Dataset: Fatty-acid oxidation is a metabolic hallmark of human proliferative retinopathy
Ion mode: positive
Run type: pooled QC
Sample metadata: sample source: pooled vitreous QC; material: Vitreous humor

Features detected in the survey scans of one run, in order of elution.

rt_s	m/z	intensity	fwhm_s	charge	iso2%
394	114.062	5.9e5	5	-	-
394	143.959	1.6e5	10	-	-
394	667.478	1.6e5	2	2	-
394	327.050	1.5e5	3	-	-
394	142.991	1.1e5	2	-	-
394	114.063	1.7e6	4	1	26
394	213.991	3.0e5	4	-	-
394	114.660	2.6e5	4	-	-
394	113.476	2.3e5	2	-	-
394	255.017	2.0e5	4	-	-
394	358.310	1.6e5	3	-	-
395	228.122	4.5e5	4	-	-
395	430.080	3.6e5	2	-	-
395	317.021	3.4e5	2	-	-
395	177.075	3.4e5	5	-	-
395	374.979	2.3e5	3	-	-
395	376.977	1.9e5	3	-	-
395	116.107	1.5e5	30	-	-
396	137.045	4.5e5	5	-	-
396	152.022	3.8e5	6	-	-
396	146.154	3.2e5	4	-	-
396	158.117	1.7e5	5	-	-
396	360.150	2.3e5	6	-	-
396	250.104	2.2e5	4	-	-
396	766.573	1.7e5	2	-	-
396	111.092	1.4e5	6	-	-
397	284.185	1.4e6	4	1	-
397	217.107	6.8e5	4	-	-
397	290.050	2.1e5	6	-	-
397	144.081	1.2e5	2	-	-
397	138.052	1.1e5	5	-	-
397	249.061	4.1e5	4	1	-
397	159.092	1.8e5	4	-	-
397	113.060	1.4e5	9	-	-
397	132.081	9.7e4	3	-	-
398	172.956	4.3e5	5	-	-
398	131.930	1.8e5	5	-	-
398	136.112	1.8e5	3	-	-
398	357.347	1.5e5	5	-	-
398	140.962	1.2e5	5	-	-
398	148.087	2.1e5	3	-	-
399	782.569	8.3e5	4	1	-
399	103.956	1.2e5	10	-	-
399	287.889	1.1e5	4	-	-
399	113.964	4.8e5	6	-	-
399	227.079	9.9e4	4	-	-
400	87.055	5.3e5	35	-	-
400	246.108	3.1e5	5	1	-
400	267.112	3.1e5	6	1	-
400	268.090	2.9e5	3	-	-
400	768.589	1.2e5	4	1	-
400	784.585	5.8e5	4	1	-
400	228.196	2.2e5	42	1	-
400	89.060	2.0e5	44	-	-
400	184.144	1.2e5	12	-	-
401	786.601	1.0e6	4	1	-
401	364.121	1.3e5	2	-	-
402	155.154	5.9e5	4	1	-
402	788.617	4.4e5	5	1	14
402	421.340	2.0e5	4	1	-
402	399.358	1.4e5	5	1	-
402	406.132	1.2e5	4	-	-
403	120.065	1.2e5	17	-	-
403	758.569	1.6e6	4	1	-
403	209.092	2.5e5	5	1	-
403	84.508	1.4e5	3	-	-
403	780.551	1.3e5	4	1	-
403	192.065	1.2e5	5	-	-
404	276.159	3.6e5	3	1	-
404	117.066	1.6e6	3	1	-
404	329.316	2.7e5	4	1	-
405	144.138	4.7e5	4	1	-
405	732.554	2.1e5	5	1	-
406	203.052	3.4e5	3	-	-
406	130.050	2.8e5	9	-	-
406	364.121	1.9e5	2	-	-
406	319.166	1.3e5	5	-	-
407	174.014	4.4e5	7	1	-
407	734.569	4.4e5	4	1	11
407	80.948	2.7e5	6	-	-
407	135.003	4.7e5	9	-	-
408	174.136	9.5e5	2	-	-
408	520.333	4.2e5	5	1	-
408	128.131	4.0e5	2	-	-
409	114.091	7.2e5	12	1	-
409	217.107	6.5e5	14	-	-
409	218.100	6.1e5	2	-	-
409	756.551	1.2e5	4	1	-
409	127.125	8.2e5	2	-	-
409	118.065	5.9e5	7	-	-
409	393.308	5.4e5	4	1	-
409	364.121	4.7e5	2	-	-
409	706.538	1.0e5	4	1	-
409	202.068	1.0e5	3	-	-
410	149.060	5.4e5	5	1	-
410	268.090	3.0e5	7	1	-
410	371.327	2.6e5	5	1	-
410	188.068	1.4e5	4	-	-
410	274.085	1.1e5	6	-	-
410	407.066	1.1e5	3	-	-
410	121.084	1.2e6	4	1	-
410	131.049	2.9e5	4	1	-
410	287.993	2.2e5	5	-	-
410	405.161	2.1e5	3	1	-
410	397.111	1.6e5	3	-	-
410	190.086	1.5e5	4	-	-
410	296.043	1.5e5	5	-	-
410	166.090	1.3e5	4	-	-
410	196.118	1.1e5	4	-	-
410	120.078	1.0e5	4	-	-
411	88.076	6.7e5	4	1	-
411	157.110	2.4e5	4	-	-
411	217.094	2.0e5	5	-	-
411	415.116	1.5e5	4	-	-
411	126.118	1.4e5	4	-	-
411	103.054	1.3e5	4	-	-
411	274.061	1.1e5	4	-	-
411	109.092	1.4e5	4	-	-
411	172.133	1.3e5	8	-	-
411	137.087	1.1e5	4	-	-
411	266.011	1.1e5	5	-	-
411	413.211	1.0e5	3	-	-
412	260.106	1.4e5	4	-	-
412	346.025	1.2e5	6	-	-
412	354.075	1.1e5	5	-	-
413	406.132	8.0e5	5	1	-
414	136.076	1.7e6	3	1	-
414	301.285	8.4e5	5	1	-
414	123.044	3.6e5	4	1	-
414	160.133	2.5e5	4	1	-
414	362.020	2.2e5	4	1	-
414	429.101	2.1e5	3	1	-
414	371.975	1.3e5	4	-	-
414	204.063	1.3e5	4	-	-
414	294.032	1.1e5	4	-	-
415	303.988	2.4e5	4	-	-
415	166.058	2.2e5	4	-	-
415	147.044	1.8e5	4	-	-
415	119.049	1.6e5	5	-	-
415	122.096	3.0e5	5	1	-
415	214.085	9.8e4	12	-	-
416	114.091	7.6e5	17	-	-
416	228.069	2.3e5	46	-	-
416	107.070	1.4e5	43	-	-
416	202.068	1.0e5	7	-	-
417	114.066	1.6e6	8	-	-
417	118.065	5.2e5	14	-	-
418	174.149	7.2e5	5	1	-
418	80.948	1.6e5	8	-	-
419	250.178	3.2e5	14	-	-
419	270.978	1.5e5	10	-	-
420	226.951	8.5e5	5	1	-
420	365.277	6.8e5	8	1	-
420	343.295	3.9e5	5	1	-
420	270.155	1.2e5	5	-	-
420	74.060	7.4e5	5	1	-
420	253.128	5.4e5	5	1	-
420	298.186	1.2e5	5	-	-
421	217.107	6.1e5	14	-	-
421	275.110	2.9e5	5	1	-
421	216.922	1.8e5	8	-	-
421	158.154	1.2e6	4	1	-
422	90.977	3.6e5	14	-	-
422	564.359	2.2e5	4	1	-
422	147.993	1.2e5	6	-	-
422	132.102	1.3e6	2	-	-
422	188.164	1.7e5	4	-	-
423	90.091	1.6e6	2	1	-
423	86.096	1.2e6	2	-	-
424	73.065	3.0e5	7	-	-
424	116.082	2.3e5	7	-	-
425	101.071	1.3e6	4	-	-
425	389.983	1.7e5	6	-	-
425	118.123	1.6e5	6	-	-
425	126.066	1.0e5	5	-	-
425	329.142	4.3e5	4	1	-
425	397.130	3.0e5	4	1	-
425	492.174	1.2e5	4	1	-
425	244.053	1.2e5	5	1	-
425	295.035	1.1e5	5	-	-
426	87.100	5.2e5	4	-	-
426	254.008	4.1e5	5	1	-
426	321.996	2.6e5	5	1	-
426	339.098	2.2e5	3	1	-
426	232.027	1.5e5	4	-	-
426	407.085	1.5e5	4	1	-
426	192.040	1.2e5	4	-	-
426	475.072	9.9e4	4	-	-
426	312.040	5.2e5	6	1	-
427	114.066	1.1e6	6	-	-
427	114.091	6.8e5	3	-	-
428	128.143	4.8e5	4	1	-
428	150.128	1.2e6	4	1	-
428	273.254	1.3e5	5	1	-
429	102.128	5.3e5	32	-	-
429	90.977	3.2e5	2	-	-
429	184.985	1.1e5	3	-	-
430	133.032	1.4e6	5	1	5
430	104.053	5.2e5	4	1	6
430	271.965	1.4e5	4	-	-
430	194.022	1.2e6	4	1	3
430	214.141	5.2e5	4	1	-
430	167.093	3.3e5	4	1	-
430	329.997	2.3e5	4	-	-
430	151.062	1.7e5	4	-	-
430	152.054	1.4e5	5	-	-
430	124.112	1.2e5	39	-	-
431	141.000	5.7e5	13	-	-
431	86.060	1.2e5	8	-	-
431	118.065	5.3e5	7	-	-
432	165.113	6.7e5	3	-	-
432	194.115	4.0e5	4	1	-
432	154.123	3.0e5	4	1	-
433	128.082	5.0e5	4	-	-
433	397.130	1.3e5	4	-	-
433	217.107	5.6e5	2	-	-
433	87.100	3.1e5	5	-	-
433	254.008	1.9e5	4	-	-
433	321.996	1.6e5	5	-	-
433	152.071	1.5e5	5	-	-
433	389.983	1.4e5	5	-	-
433	329.142	1.3e5	4	-	-
434	100.076	3.6e5	8	-	-
434	88.076	2.0e5	9	-	-
435	608.385	1.1e5	5	1	-
435	316.248	3.8e5	4	1	-
436	146.980	5.2e5	4	-	-
436	134.117	7.7e5	4	1	-
436	90.977	7.6e5	2	-	-
436	102.128	5.1e5	6	-	-
436	175.071	2.0e5	4	-	-
436	731.606	1.6e5	5	1	-
437	312.040	5.2e5	7	-	-
437	729.590	1.3e5	5	1	-
437	216.922	1.3e5	5	-	-
437	236.907	1.3e5	15	-	-
437	302.196	1.1e5	3	-	-
437	104.107	7.0e5	3	1	-
437	270.978	3.0e5	3	-	-
437	314.232	2.0e5	3	1	-
437	753.588	1.6e5	7	1	-
437	156.099	1.4e5	3	-	-
438	165.113	1.6e6	7	1	-
438	217.107	5.6e5	6	-	-
438	297.154	3.1e5	3	-	-
438	314.181	2.8e5	3	-	-
438	751.572	1.5e5	4	1	-
438	126.066	1.5e5	3	-	-
438	258.108	9.9e4	3	-	-
438	319.136	4.2e5	2	-	-
438	341.118	3.4e5	3	-	-
438	703.574	2.6e5	3	1	-
439	192.159	9.6e5	3	1	-
439	725.556	5.7e5	3	1	-
439	793.543	3.9e5	4	1	-
439	173.078	1.5e5	5	-	-
439	217.104	1.2e5	4	-	-
440	304.894	5.0e5	14	-	-
440	261.131	1.6e5	4	-	-
440	508.856	1.2e5	3	-	-
441	70.540	4.4e5	2	-	-
441	305.157	1.8e5	10	-	-
441	703.364	1.4e5	3	-	-
441	413.266	1.2e5	7	-	-
441	185.115	6.6e5	7	-	-
441	295.942	4.8e5	6	-	-
441	668.869	2.3e5	6	-	-
441	301.141	1.6e5	3	-	-
442	157.084	1.3e6	7	-	-
442	70.540	5.1e5	4	-	-
442	226.565	2.9e5	6	-	-
442	93.203	2.4e5	4	-	-
442	226.562	2.2e5	5	-	-
442	158.737	1.6e5	5	-	-
442	132.003	1.1e6	7	-	-
442	736.857	1.0e6	5	1	-
442	227.340	5.5e5	6	-	-
442	771.351	5.4e5	4	-	-
442	78.094	4.0e5	4	-	-
442	737.358	3.3e5	6	2	-
442	85.648	3.0e5	5	-	-
442	159.192	2.5e5	6	-	-
442	193.131	2.2e5	2	-	-
442	239.089	2.2e5	8	-	-
442	220.167	1.6e5	4	-	-
442	90.730	1.5e5	5	-	-
442	70.540	1.4e5	5	-	-
442	100.757	1.4e5	4	-	-
443	236.071	1.1e6	6	1	6
443	199.990	2.9e5	5	-	-
443	129.052	2.5e5	13	-	-
443	296.943	1.9e5	6	-	-
443	107.727	1.8e5	4	-	-
443	78.094	1.2e5	6	-	-
443	226.963	4.4e5	5	-	-
444	226.958	1.4e6	5	-	-
444	180.006	1.4e5	3	-	-
444	158.969	2.7e5	7	-	-
444	226.987	2.0e5	2	-	-
444	158.971	1.8e5	6	-	-
445	188.070	1.0e6	2	1	-
445	363.162	5.8e5	3	-	-
445	385.144	5.5e5	3	1	-
445	124.112	9.6e4	7	-	-
445	337.113	1.1e6	4	1	-
445	358.207	4.9e5	3	-	-
445	310.201	3.2e5	4	-	-
445	440.869	1.8e5	14	-	-
445	341.181	1.4e5	2	-	-
446	407.188	8.0e5	3	1	-
446	429.170	6.6e5	3	1	-
446	182.985	5.5e5	3	-	-
446	210.052	4.9e5	4	1	-
446	141.959	3.8e5	2	-	-
446	473.088	1.2e5	4	-	-
446	402.233	9.9e5	3	1	-
446	288.217	3.0e5	3	-	-
446	385.206	1.2e5	2	-	-
446	364.121	9.8e4	6	-	-
447	473.197	2.0e5	3	1	-
447	289.089	1.3e5	3	-	-
447	451.215	5.7e5	3	1	-
447	285.100	4.1e5	4	1	-
447	236.907	1.1e5	8	-	-
448	446.259	1.2e6	3	1	3
448	182.985	1.2e6	2	-	-
448	144.982	9.6e5	4	-	-
448	83.060	6.4e5	8	1	-
448	100.076	3.4e5	6	-	-
448	172.094	1.2e5	5	-	-
448	118.086	1.7e6	2	-	-
448	298.025	9.5e5	2	-	-
448	136.048	1.5e5	6	-	-
448	70.065	1.3e5	4	-	-
449	328.160	6.4e5	4	1	-
449	333.115	4.0e5	4	1	-
449	445.067	3.5e5	3	1	-
449	377.079	2.7e5	3	1	-
449	192.159	1.2e5	6	-	-
449	355.097	1.1e5	3	-	-
449	126.136	1.3e6	2	-	-
449	489.093	6.9e5	4	1	-
449	421.105	5.7e5	4	1	-
449	311.133	1.3e5	4	-	-
449	557.080	1.2e5	3	-	-
450	182.985	1.7e6	2	-	-
450	490.286	1.0e6	3	1	4
450	495.241	2.9e5	3	1	-
450	185.165	9.6e4	4	-	-
450	377.142	1.1e6	3	1	-
450	501.987	5.8e5	5	1	-
450	230.037	5.1e5	5	-	-
450	434.000	3.8e5	5	1	-
450	399.124	3.6e5	4	1	-
450	366.012	2.4e5	5	-	-
450	355.160	2.0e5	3	1	-
450	533.119	1.6e5	4	1	-
450	773.936	1.1e5	5	-	-
451	421.168	1.1e6	4	1	-
451	301.111	8.2e5	4	1	-
451	573.061	3.6e5	4	1	-
451	505.073	3.1e5	4	1	-
451	443.150	2.9e5	4	1	-
451	437.086	2.8e5	4	1	-
451	569.974	2.3e5	5	-	-
451	465.132	2.3e5	4	-	-
451	508.159	1.9e5	3	-	-
451	576.146	1.6e5	3	-	-
451	637.962	1.3e5	5	-	-
451	641.048	1.2e5	4	-	-
452	286.201	1.0e6	4	1	-
452	309.161	5.3e5	4	1	-
452	440.172	3.5e5	3	1	-
452	581.111	2.0e5	4	1	-
452	644.134	1.8e5	3	-	-
452	584.197	1.8e5	4	1	-
452	513.123	1.7e5	4	1	-
452	445.136	1.7e5	4	-	-
452	516.210	1.6e5	4	1	-
452	652.184	1.4e5	4	1	-
452	399.186	1.4e5	3	-	-
452	174.124	1.3e5	4	-	-
452	88.112	1.2e5	7	-	-
452	239.993	1.0e5	4	-	-
452	448.222	3.5e5	4	1	-
452	125.130	2.2e5	4	-	-
452	79.125	1.5e5	5	-	-
452	456.272	1.3e5	3	-	-
452	169.094	1.2e5	4	-	-
453	114.091	7.2e5	15	-	-
453	385.199	3.8e5	4	1	-
453	141.066	2.1e5	3	-	-
453	178.024	1.4e5	6	-	-
453	151.084	1.1e5	5	-	-
453	317.211	9.9e4	4	-	-
453	510.037	2.0e5	5	-	-
453	238.088	1.7e5	6	-	-
453	340.259	1.3e5	5	2	-
454	148.097	5.4e5	3	-	-
454	534.312	4.7e5	4	1	-
